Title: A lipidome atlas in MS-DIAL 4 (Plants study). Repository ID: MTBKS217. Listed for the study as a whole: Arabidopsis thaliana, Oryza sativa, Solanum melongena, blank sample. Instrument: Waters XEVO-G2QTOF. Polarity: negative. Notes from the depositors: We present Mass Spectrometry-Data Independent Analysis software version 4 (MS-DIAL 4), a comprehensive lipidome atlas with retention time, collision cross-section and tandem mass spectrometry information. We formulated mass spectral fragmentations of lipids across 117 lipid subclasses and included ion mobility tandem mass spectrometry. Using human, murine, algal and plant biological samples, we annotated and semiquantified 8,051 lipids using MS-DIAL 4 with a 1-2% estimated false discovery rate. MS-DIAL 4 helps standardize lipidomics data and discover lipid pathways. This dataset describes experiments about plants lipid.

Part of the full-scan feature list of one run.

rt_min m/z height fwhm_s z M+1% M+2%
7.58 377.278 2.7e2 3 - - -
7.59 144.880 4.5e2 4 - - -
7.59 951.523 3.4e2 5 1 81 -
7.59 231.934 3.2e2 3 - - -
7.59 315.832 2.6e2 4 - - -
7.59 938.534 5.5e2 6 1 52 31
7.59 144.883 4.0e2 3 - - -
7.60 694.449 4.4e2 4 - - -
7.60 146.967 3.8e2 7 - - -
7.60 146.925 2.8e2 3 - - -
7.60 219.848 5.4e2 7 - - -
7.61 825.724 3.8e2 2 - - -
7.61 122.036 2.6e2 4 - - -
7.61 243.958 2.8e2 2 - - -
7.62 507.516 6.6e2 6 - - -
7.62 257.823 4.5e2 7 - - -
7.62 196.885 2.7e2 3 - - -
7.62 601.556 2.5e2 2 - - -
7.62 150.071 3.2e2 2 - - -
7.62 970.765 2.8e2 2 - - -
7.63 123.058 4.6e2 3 - - -
7.63 187.943 4.3e2 7 - - -
7.63 195.812 3.4e2 7 - - -
7.63 320.715 3.0e2 3 - - -
7.64 255.827 3.7e2 2 - - -
7.64 130.042 3.0e2 2 - - -
7.64 672.475 2.8e2 3 - - -
7.65 547.545 5.8e2 4 - - -
7.65 197.807 3.7e2 3 - - -
7.65 136.048 2.4e2 2 - - -
7.66 137.035 3.4e2 3 - - -
7.66 127.050 3.3e2 4 - - -
7.66 160.978 3.2e2 6 - - -
7.67 255.819 3.7e2 3 - - -
7.67 939.538 3.3e2 4 - - -
7.67 697.483 3.2e2 2 - - -
7.67 729.432 2.7e2 3 - - -
7.68 651.571 4.5e2 2 - - -
7.68 148.056 3.5e2 4 - - -
7.68 536.439 2.6e2 1 - - -
